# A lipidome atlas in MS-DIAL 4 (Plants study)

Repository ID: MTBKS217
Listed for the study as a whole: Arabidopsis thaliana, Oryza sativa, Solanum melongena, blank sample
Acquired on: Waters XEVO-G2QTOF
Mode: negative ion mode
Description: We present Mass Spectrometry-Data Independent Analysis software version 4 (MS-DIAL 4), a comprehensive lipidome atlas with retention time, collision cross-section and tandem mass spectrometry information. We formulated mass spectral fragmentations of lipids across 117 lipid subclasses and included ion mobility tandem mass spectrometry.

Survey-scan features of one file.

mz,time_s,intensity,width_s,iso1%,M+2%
951.5177,498,1.0e3,1,-,-
671.4668,501,1.1e3,5,-,-
937.5357,503,1.5e3,2,62,-
938.5455,504,1.1e3,3,-,-
937.5373,507,1.2e3,3,-,-
671.4726,507,9.4e2,3,-,-
671.4685,508,1.1e3,25,-,-
176.8447,512,1.7e3,52,-,-
695.4682,516,1.1e3,9,-,-
695.4701,518,1.0e3,19,34,-
109.0413,519,2.1e3,36,-,-
937.5326,527,1.0e3,2,-,-
671.4680,534,9.7e2,2,-,-
695.4684,539,8.9e2,2,-,-
671.4627,542,9.6e2,5,-,-
671.4686,547,1.1e3,10,33,-
671.4681,550,9.2e2,6,-,-
695.4762,553,8.3e2,3,-,-
178.8431,566,2.7e3,75,-,-
671.4691,567,1.2e3,22,-,-
937.5319,577,1.4e3,1,-,-
938.5413,577,1.4e3,2,56,-
671.4662,581,1.0e3,19,-,-
176.8458,584,1.3e3,3,-,-
180.8409,586,1.6e3,57,-,-
1002.8454,592,8.4e2,7,-,-
180.8399,599,1.1e3,2,-,-
671.4677,604,1.5e3,12,-,-
695.4666,604,1.5e3,9,-,-
937.5378,608,1.0e3,2,-,-
176.8443,610,1.7e3,43,-,-
937.5308,611,9.3e2,1,81,-
937.5395,615,1.6e3,4,-,-
938.5441,616,9.1e2,3,-,-
671.4701,618,1.1e3,10,-,-
695.4677,620,9.0e2,6,-,-
937.5365,622,9.3e2,2,76,-
671.4692,631,9.9e2,4,-,-
937.5485,632,9.8e2,3,-,-
176.8441,638,1.7e3,22,-,-
695.4650,638,8.4e2,2,-,-
671.4660,638,8.5e2,5,37,-
180.8406,646,1.5e3,45,-,-
937.5403,646,1.1e3,2,94,-
937.5394,650,1.1e3,2,-,-
937.5366,654,1.9e3,2,-,-
819.5383,654,1.5e3,2,30,-
938.5443,656,9.8e2,2,59,-
671.4653,659,8.8e2,2,-,-
671.4720,665,8.3e2,4,-,-
695.4697,665,8.4e2,14,-,-
671.4701,677,1.0e3,11,39,-
671.4773,685,1.0e3,3,-,-
937.5321,687,8.5e2,1,71,-
671.4690,695,8.7e2,13,-,-
180.8407,698,1.3e3,45,-,-
176.8441,703,1.8e3,60,-,-
671.4713,740,8.7e2,24,36,-
180.8406,745,1.3e3,26,-,-
158.9758,760,2.5e3,46,-,-
671.4690,769,9.3e2,16,-,-
180.8404,778,1.5e3,19,-,-
180.8385,782,1.8e3,3,-,-
174.9565,782,1.2e3,14,-,-
176.8439,790,2.0e3,61,-,-
180.8403,794,1.3e3,35,-,-
187.8605,796,9.3e2,3,-,-
206.9733,816,8.9e2,8,-,-
219.8465,820,8.6e2,20,-,-
322.7177,828,8.8e2,1,-,-
219.8479,833,9.8e2,2,-,-
206.9728,833,9.5e2,18,-,-
176.8454,834,1.4e3,2,-,-
219.8462,837,9.0e2,6,-,-
176.8446,840,1.6e3,26,-,-
206.9710,845,1.0e3,2,-,-
219.8472,854,1.2e3,14,-,-
206.9749,854,8.6e2,8,-,-
